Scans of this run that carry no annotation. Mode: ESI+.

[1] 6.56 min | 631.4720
56.9859  13%, 84.9160  13%, 222.8739  46%, 286.2469  14%, 295.1193  14%, 319.1355  100%, 319.2052  19%, 321.8727  22%, 334.9007  15%, 372.2355  13%, 377.0019  13%, 469.0937  13%, 514.2534  25%, 558.5836  13%, 575.1585  13%, 590.7880  12%, 605.3546  13%

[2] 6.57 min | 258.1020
44.0302  6%, 55.0550  20%, 58.0707  16%, 73.9659  5%, 78.9783  5%, 81.0682  21%, 93.0546  18%, 93.0735  10%, 106.0679  98%, 106.1185  7%, 133.0090  7%, 158.9190  4%, 168.0378  11%, 186.0622  22%, 218.1538  14%, 224.0538  5%, 240.0840  24%, 244.8714  5%, 249.1109  4%, 251.8564  14%, 258.0980  100%

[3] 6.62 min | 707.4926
45.0427  76%, 48.0565  9%, 87.0473  18%, 183.1893  8%, 289.9321  10%, 301.8474  9%, 330.9692  10%, 336.3198  22%, 371.8034  10%, 379.2409  14%, 380.3956  11%, 425.6921  10%, 436.4369  16%, 439.1903  17%, 444.4534  8%, 472.4499  10%, 526.5272  100%, 526.7180  9%, 531.0875  8%, 560.9484  8%, 580.7763  8%, 594.1854  9%, 619.2261  11%, 638.0777  11%, 663.4434  12%, 707.4904  8%

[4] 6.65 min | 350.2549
58.9362  2%, 87.0625  28%, 89.0466  8%, 115.0938  100%, 117.0777  3%, 135.9799  2%, 143.0783  3%, 160.0704  2%, 170.8865  2%, 171.1157  12%, 189.1229  8%, 287.3168  2%, 334.1314  2%

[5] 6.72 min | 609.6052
44.9387  6%, 45.0453  82%, 109.0510  5%, 209.1617  13%, 225.1055  12%, 231.1840  11%, 238.8523  5%, 255.1008  4%, 262.0382  5%, 281.2981  17%, 282.2774  67%, 299.3085  45%, 299.3667  4%, 309.3232  31%, 310.3078  28%, 311.2991  7%, 311.8338  5%, 327.3441  40%, 373.7108  5%, 401.8712  6%, 434.5049  6%, 464.8343  6%, 495.2076  5%, 501.9874  15%, 565.5674  100%, 565.6945  7%, 566.0484  5%, 591.4788  9%

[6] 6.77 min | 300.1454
77.0357  11%, 77.0646  3%, 93.0570  28%, 93.0917  3%, 93.1290  3%, 106.0643  54%, 106.1252  4%, 112.0662  4%, 126.9208  3%, 150.0641  3%, 163.0801  8%, 180.0315  6%, 180.0706  3%, 189.1138  3%, 194.0062  3%, 194.0751  3%, 242.1788  3%, 252.0824  5%, 253.0882  3%, 270.0975  9%, 270.1536  4%, 282.1275  9%, 282.1737  3%, 300.1415  100%

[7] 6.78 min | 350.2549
41.0232  11%, 59.0330  6%, 87.0602  68%, 87.0880  11%, 89.0558  15%, 115.0571  24%, 115.0904  100%, 115.1431  11%, 132.0822  6%, 133.0933  10%, 164.9179  31%, 171.1169  21%, 171.1396  8%, 211.1480  12%, 249.3101  6%, 254.1584  6%, 276.1432  7%, 303.8965  6%, 343.2761  6%, 350.2557  6%

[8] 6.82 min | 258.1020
45.0342  21%, 93.0485  8%, 93.0680  7%, 93.0898  4%, 106.0639  100%, 115.9093  3%, 186.0550  46%, 222.0735  16%, 224.0514  8%, 254.9008  4%, 258.1043  74%

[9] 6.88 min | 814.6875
86.0938  5%, 104.1041  11%, 117.0854  7%, 124.9973  9%, 184.0718  100%, 184.1941  3%, 184.2250  3%, 185.0760  21%, 186.1017  3%, 265.2683  3%, 517.3639  3%, 754.4296  2%

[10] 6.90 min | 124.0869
42.0454  15%, 72.0761  56%, 79.9204  24%, 83.0650  100%, 124.0907  62%

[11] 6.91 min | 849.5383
59.0642  4%, 95.9049  3%, 156.0983  3%, 184.0693  3%, 242.2604  3%, 251.9658  4%, 301.7179  3%, 347.7933  3%, 355.0739  14%, 386.3757  7%, 389.9950  3%, 473.8658  3%, 487.4839  4%, 509.0610  3%, 566.0155  4%, 571.2313  77%, 571.3257  4%, 572.1246  3%, 574.4289  7%, 610.7271  6%, 627.7315  6%, 646.2289  3%, 673.9573  3%, 681.8668  3%, 719.9730  4%, 789.5809  10%, 828.0117  4%, 849.5317  100%

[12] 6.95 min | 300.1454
57.0660  8%, 59.0289  2%, 93.0571  11%, 106.0659  78%, 106.1342  5%, 114.0632  2%, 121.1109  2%, 137.0088  3%, 156.1056  2%, 180.0324  6%, 180.1933  2%, 208.0589  2%, 236.0856  3%, 253.0920  3%, 253.1662  2%, 270.0945  6%, 282.1269  4%, 300.1423  100%

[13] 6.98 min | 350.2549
69.0174  4%, 87.0646  100%, 92.9742  5%, 115.0560  15%, 115.0951  17%, 115.1316  6%, 115.8598  5%, 123.9525  10%, 170.8641  13%, 171.1191  23%, 182.7856  5%, 199.9689  6%, 214.9155  12%, 240.9648  6%, 293.1493  5%, 295.9491  5%, 303.0163  5%

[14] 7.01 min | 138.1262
41.9822  11%, 62.8954  12%, 78.0962  11%, 93.9570  11%, 94.0676  100%, 96.0709  11%, 105.0679  82%, 110.0928  64%

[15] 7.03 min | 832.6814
59.0612  4%, 226.8927  4%, 255.1632  3%, 264.2625  3%, 282.2941  8%, 300.2822  7%, 312.2510  3%, 365.2663  3%, 369.2931  13%, 454.4953  2%, 477.1604  3%, 538.4349  5%, 550.6304  6%, 552.9106  3%, 590.0277  3%, 634.6111  5%, 652.6254  37%, 652.7503  4%, 653.4055  3%, 670.6301  100%, 670.8734  3%, 671.1544  3%, 671.6240  4%, 672.1238  4%, 744.4952  3%, 773.7769  4%, 796.6626  3%, 796.7120  3%

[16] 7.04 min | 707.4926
45.0438  100%, 45.0661  9%, 135.9891  6%, 154.0435  8%, 154.0742  10%, 155.1427  6%, 157.0748  6%, 164.9224  7%, 184.0071  6%, 267.7796  6%, 273.2448  6%, 299.9845  5%, 301.1496  6%, 304.2311  12%, 316.1542  6%, 336.8684  5%, 343.2024  9%, 393.9873  7%, 415.0730  8%, 436.9099  7%, 451.8466  6%, 522.7551  6%, 528.9457  7%, 560.7992  5%, 591.7673  10%, 591.8778  7%, 607.3799  24%, 615.4874  6%

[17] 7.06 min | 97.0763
41.0261  30%, 42.0338  86%, 56.0486  100%, 57.0580  51%, 65.9927  7%, 94.0673  6%, 97.0787  73%

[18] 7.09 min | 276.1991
57.0737  55%, 70.0523  15%, 87.0645  42%, 88.0590  17%, 89.0415  40%, 91.0517  41%, 115.0933  100%, 135.0778  12%, 165.1906  12%, 171.1119  58%, 221.0983  13%, 253.2804  12%, 266.3033  16%

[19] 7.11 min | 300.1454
78.9579  2%, 93.0519  3%, 106.0637  87%, 106.1256  4%, 108.9722  8%, 124.8957  3%, 134.0499  4%, 144.0054  3%, 146.0463  3%, 147.0269  7%, 151.0754  7%, 154.0593  22%, 154.0901  7%, 168.0432  5%, 190.9272  3%, 202.8138  2%, 208.0650  4%, 209.0952  2%, 252.0751  2%, 282.1326  16%, 300.1425  100%

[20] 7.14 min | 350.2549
45.0313  32%, 56.0518  18%, 71.0859  17%, 87.0257  40%, 87.0627  88%, 89.0568  44%, 89.0845  7%, 95.0915  16%, 109.8496  13%, 115.0559  47%, 115.0913  89%, 116.0902  34%, 117.0380  26%, 117.0850  26%, 131.9763  7%, 140.0762  18%, 143.0867  100%, 143.1296  7%, 171.1192  45%, 241.9019  8%, 272.1150  46%, 291.0768  8%, 303.7866  7%, 321.0656  7%, 327.0933  8%

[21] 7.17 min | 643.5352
45.0664  2%, 59.0614  23%, 162.8881  2%, 239.7885  10%, 255.1902  2%, 266.2834  3%, 268.3156  2%, 313.2713  6%, 330.2979  3%, 344.7897  4%, 346.9689  2%, 348.2814  15%, 348.3974  2%, 359.2322  3%, 361.2608  9%, 361.3105  2%, 411.2505  5%, 501.4906  2%, 526.9718  3%, 528.1139  2%, 536.7421  2%, 547.3575  3%, 560.8265  2%, 578.5803  3%, 579.5929  20%, 580.5582  4%, 625.6039  4%, 643.5341  100%

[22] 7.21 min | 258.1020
44.0006  4%, 60.9283  4%, 73.0405  5%, 93.0552  34%, 106.0646  100%, 115.0072  8%, 186.0544  18%, 197.2487  4%, 217.0305  5%, 218.2123  6%, 224.0526  11%, 238.2173  5%, 240.0732  20%, 240.1144  7%, 258.0981  17%

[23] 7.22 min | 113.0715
52.9579  3%, 54.0318  15%, 56.0459  12%, 62.0361  5%, 69.0461  100%, 69.0821  12%, 81.0643  4%, 111.0390  4%

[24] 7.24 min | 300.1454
45.0354  5%, 84.0419  3%, 93.0596  17%, 93.0812  8%, 104.0630  4%, 106.0653  95%, 107.0859  2%, 107.1097  3%, 115.1390  4%, 134.0977  5%, 134.9981  6%, 147.0283  8%, 160.0651  2%, 165.0379  9%, 208.0585  12%, 236.0776  4%, 270.1041  7%, 282.1296  18%, 300.1468  100%

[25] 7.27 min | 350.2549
57.0334  13%, 85.1014  56%, 87.0609  57%, 89.0427  29%, 115.0573  13%, 115.0918  100%, 117.0682  93%, 122.1440  13%, 128.0737  11%, 143.0864  53%, 143.1218  10%, 144.1184  12%, 150.8679  11%, 151.0927  42%, 151.1297  14%, 171.1178  53%, 171.1535  9%, 195.2209  11%, 206.2636  10%, 215.9607  11%, 226.1106  23%, 226.7901  11%, 237.2695  15%, 252.2936  9%, 320.7664  13%, 330.0290  9%, 333.2953  16%, 347.2891  10%

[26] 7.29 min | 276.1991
43.0222  21%, 56.0468  78%, 56.0669  15%, 91.0471  62%, 115.0906  100%, 122.9705  9%, 171.1204  26%, 172.1326  14%, 223.8660  9%, 236.7385  9%

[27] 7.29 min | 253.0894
59.0583  100%, 109.1423  6%, 110.0563  6%, 110.1086  7%, 116.9666  95%, 117.0187  7%, 209.1255  12%, 209.1560  7%, 250.2161  6%

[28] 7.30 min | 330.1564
59.0594  16%, 70.0618  36%, 73.0475  100%, 102.0882  40%, 109.0984  20%, 117.1055  15%, 145.1032  96%, 145.1735  9%, 151.8571  11%, 176.0149  11%, 186.0593  88%, 207.0289  43%, 207.0727  10%, 207.1306  13%, 255.1575  10%, 301.1807  41%, 330.1536  71%

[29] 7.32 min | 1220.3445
99.0050  5%, 101.0280  5%, 156.0471  16%, 261.8875  5%, 281.0430  23%, 295.1003  10%, 297.0964  11%, 328.0857  5%, 355.0613  41%, 355.2025  6%, 371.0965  53%, 376.6681  6%, 429.0728  17%, 445.1184  100%, 445.2017  9%, 447.1324  6%, 503.1008  13%, 550.6467  5%, 716.7338  6%, 744.1675  6%, 812.7722  6%, 853.0862  7%, 891.7510  14%, 947.2092  8%, 1042.0413  14%, 1042.1146  5%, 1185.2885  7%, 1196.1943  8%

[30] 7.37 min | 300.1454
45.0350  8%, 60.0912  7%, 67.9474  3%, 80.1165  4%, 92.0407  5%, 93.0603  16%, 106.0637  100%, 106.1398  7%, 109.0984  31%, 109.1351  4%, 134.0978  3%, 148.0309  5%, 212.0798  6%, 222.0775  6%, 235.9903  6%, 254.0928  16%, 256.1268  5%, 259.9326  3%, 260.2570  3%, 263.7809  4%, 280.8115  3%, 282.1244  23%

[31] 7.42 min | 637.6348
45.0441  71%, 45.0650  8%, 59.0637  11%, 71.0872  11%, 99.9170  4%, 133.0930  7%, 193.0844  5%, 202.0378  5%, 253.7652  6%, 254.2779  4%, 288.9709  4%, 292.8053  5%, 309.3255  77%, 309.9253  8%, 310.3161  67%, 327.3303  95%, 418.7634  4%, 435.7894  5%, 438.4674  4%, 482.7222  4%, 487.8330  20%, 489.1162  6%, 509.4760  5%, 538.3129  4%, 593.5976  100%, 593.6856  8%, 593.7503  5%, 605.4536  4%

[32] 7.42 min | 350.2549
57.0424  9%, 59.0282  29%, 59.0466  21%, 87.0624  100%, 88.0675  20%, 89.0397  26%, 105.0925  8%, 115.0955  48%, 117.0723  68%, 143.0873  25%, 160.0269  9%, 171.1180  43%, 174.1611  8%, 179.8234  8%, 187.0331  11%, 203.9278  11%, 207.8510  8%, 228.7696  22%, 232.8141  9%, 249.3014  8%, 324.1292  8%, 326.8155  9%, 333.2816  11%, 334.6580  12%

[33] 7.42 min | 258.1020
55.0550  47%, 58.0620  33%, 60.0861  31%, 82.0084  13%, 86.1010  17%, 93.0574  100%, 106.0638  69%, 106.0894  40%, 123.8855  19%, 141.0710  30%, 141.1146  15%, 155.1679  51%, 166.0710  22%, 186.0591  86%, 186.0829  55%, 202.0301  20%, 208.0894  12%, 214.2260  14%, 222.0648  23%, 240.0887  23%

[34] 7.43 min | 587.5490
175.0775  3%, 183.1810  2%, 187.1981  2%, 202.1655  4%, 259.1505  6%, 262.1291  2%, 291.0680  2%, 310.6782  2%, 320.2740  2%, 349.6906  2%, 361.2247  2%, 370.0221  2%, 384.7956  2%, 432.9401  3%, 433.4622  2%, 450.4348  2%, 527.8630  2%, 558.5836  2%, 587.5541  100%

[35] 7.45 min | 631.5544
147.1072  17%, 149.1586  14%, 151.9431  6%, 170.8565  12%, 191.0835  8%, 213.1261  5%, 218.8916  6%, 266.2745  12%, 310.8844  9%, 368.7781  6%, 380.0885  5%, 395.2224  9%, 402.4924  10%, 484.9073  5%, 491.3022  11%, 513.1315  14%, 536.6080  6%, 588.8623  5%, 590.7877  10%, 629.9481  6%, 631.5541  100%

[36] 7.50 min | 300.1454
43.0534  5%, 67.0986  3%, 93.0600  30%, 93.1027  4%, 106.0652  99%, 106.1373  3%, 108.0814  10%, 111.0210  3%, 111.0811  5%, 118.9795  5%, 139.1447  5%, 139.1803  4%, 147.0306  12%, 147.0614  4%, 148.0334  5%, 175.0695  14%, 250.7148  3%, 264.1271  7%, 281.8521  3%, 282.1414  5%, 287.0540  3%, 300.1467  100%

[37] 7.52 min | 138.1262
71.9837  12%, 77.0353  26%, 79.0582  100%, 84.0497  12%, 94.0669  32%, 105.0700  29%, 122.0974  25%

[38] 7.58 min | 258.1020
48.0007  5%, 55.0564  7%, 78.0773  5%, 93.0576  6%, 106.0643  100%, 108.0773  9%, 113.0581  5%, 132.9232  5%, 150.0389  7%, 156.8304  7%, 186.0567  11%, 200.0442  28%, 200.0922  4%, 200.1962  5%, 228.8883  6%, 240.0971  5%, 242.0561  5%, 243.2528  5%, 252.3027  4%, 258.0984  43%

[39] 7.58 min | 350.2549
87.0628  100%, 103.0569  19%, 115.0562  33%, 115.0923  70%, 117.0700  27%, 143.0841  17%, 143.1104  11%, 152.9719  4%, 171.1119  9%, 190.1262  5%, 228.0450  11%, 268.8989  7%, 278.8319  5%, 296.7212  23%

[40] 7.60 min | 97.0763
56.0483  100%, 70.0291  12%, 93.9793  7%

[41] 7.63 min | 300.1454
45.0353  8%, 91.0564  4%, 93.0566  12%, 94.0099  2%, 97.9005  2%, 106.0635  63%, 106.1316  3%, 149.1052  3%, 155.1186  2%, 208.0640  7%, 250.0545  3%, 269.3088  3%, 281.9210  4%, 282.2806  5%, 300.1467  100%

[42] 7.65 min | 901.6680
50.0143  5%, 57.9353  4%, 104.0582  2%, 119.8760  2%, 175.1702  2%, 179.1187  4%, 181.8706  2%, 233.1727  3%, 264.0888  2%, 379.1575  3%, 430.3492  2%, 452.8432  3%, 465.0077  2%, 496.4687  2%, 524.7399  2%, 536.3524  2%, 538.0330  2%, 546.2000  3%, 712.1148  2%, 716.6584  7%, 717.5790  6%, 752.7961  2%, 774.9918  8%, 785.6585  2%, 787.5560  2%, 858.2389  3%, 896.1761  4%, 901.6677  100%

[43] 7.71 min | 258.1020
55.0554  20%, 71.0800  6%, 75.9484  4%, 80.0458  13%, 85.0708  4%, 91.0731  6%, 93.0552  23%, 98.0552  14%, 106.0656  100%, 106.1136  5%, 150.0463  9%, 165.9538  5%, 168.0429  10%, 186.0555  5%, 219.8670  4%, 220.0605  5%, 240.0853  5%, 242.0876  10%, 256.0837  8%, 258.1014  59%

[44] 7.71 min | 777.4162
89.0563  5%, 113.0634  4%, 146.0169  2%, 336.9207  13%, 365.8601  2%, 504.8333  12%, 538.4774  3%, 605.8361  3%, 709.3804  100%, 709.5257  4%, 709.6229  5%, 710.4025  2%, 777.4206  99%

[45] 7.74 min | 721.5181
59.0603  100%, 60.0897  5%, 91.8873  3%, 98.0308  3%, 126.1402  4%, 277.2192  7%, 277.2526  3%, 282.7200  3%, 350.2820  3%, 384.4232  2%, 387.2098  2%, 388.3401  3%, 418.2110  2%, 434.8559  3%, 468.6767  8%, 536.8072  5%, 543.3737  5%, 551.3312  6%, 580.8329  2%, 586.2722  3%, 588.7643  2%, 593.1068  2%, 595.6975  3%, 608.9766  2%, 645.5558  3%, 658.7863  2%, 672.8105  2%, 702.0215  2%

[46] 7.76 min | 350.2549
42.0147  10%, 42.0231  11%, 87.0639  29%, 89.0461  15%, 113.0602  21%, 115.0967  100%, 117.0745  57%, 143.0881  86%, 144.0947  12%, 171.1232  52%, 186.0538  10%, 191.9606  15%, 226.2526  10%, 229.8089  8%, 266.7089  9%, 270.0116  9%, 273.8193  13%, 293.2155  9%, 317.8516  11%

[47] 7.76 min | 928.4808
42.0329  11%, 44.0458  12%, 59.0604  100%, 59.0881  10%, 88.9530  3%, 121.0232  3%, 136.8925  3%, 145.1486  4%, 270.9943  3%, 333.8803  3%, 339.9853  3%, 389.8299  3%, 413.7249  3%, 435.4475  5%, 467.2993  3%, 601.5447  4%, 612.5670  5%, 690.5427  7%, 723.6886  7%, 758.6512  3%, 843.4343  5%, 855.1729  3%, 870.6655  7%, 870.8129  3%, 871.4136  7%, 871.6838  3%, 876.0896  4%, 901.4570  12%

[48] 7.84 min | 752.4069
292.7165  2%, 399.1755  3%, 399.3358  4%, 401.0316  2%, 408.6583  2%, 441.0450  2%, 568.6458  5%, 605.0782  4%, 639.0057  3%, 647.5572  3%, 684.9611  2%, 710.3829  15%, 711.3823  100%, 711.6314  4%, 711.8275  2%, 711.9197  2%, 711.9805  2%, 712.3636  10%, 712.6929  5%, 727.0272  5%

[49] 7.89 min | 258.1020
56.9644  8%, 87.0835  8%, 93.0741  7%, 106.0648  100%, 106.0918  35%, 106.1192  9%, 133.0179  15%, 135.0239  14%, 135.1040  7%, 186.0502  9%, 186.0780  7%, 217.1191  8%, 240.0833  20%, 240.1189  9%, 258.0988  44%

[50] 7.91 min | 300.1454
59.0466  4%, 106.0659  93%, 125.0963  6%, 125.1203  3%, 132.9030  3%, 133.0554  3%, 137.0077  4%, 147.0357  9%, 149.0438  4%, 168.0538  4%, 209.0720  8%, 210.1822  12%, 210.2274  3%, 234.9200  3%, 236.0888  11%, 240.2668  6%, 250.1386  3%, 252.0947  7%, 265.8591  23%, 270.0972  20%, 275.7043  4%, 282.1321  8%, 282.1617  5%, 300.1420  100%

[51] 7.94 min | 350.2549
54.9236  3%, 59.0293  7%, 87.0622  100%, 89.0373  22%, 89.0681  3%, 107.9437  3%, 115.0579  30%, 115.0928  72%, 115.1414  9%, 133.1215  3%, 143.0903  19%, 152.8143  4%, 171.1182  7%, 173.1841  5%, 208.1368  7%, 224.8288  3%, 228.2009  9%, 228.2278  4%, 234.7556  5%, 255.8183  3%, 258.1018  3%, 316.7050  3%

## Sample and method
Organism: Mus musculus
Method: Q-TOF positive mode, MS/MS, CSH column
Data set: Metabolomics Workbench ST000321 - GNPS - Effects of LGG on current drinkers gut metabolism
Tags: Metabolomics Workbench, ST000321, Metabolomics
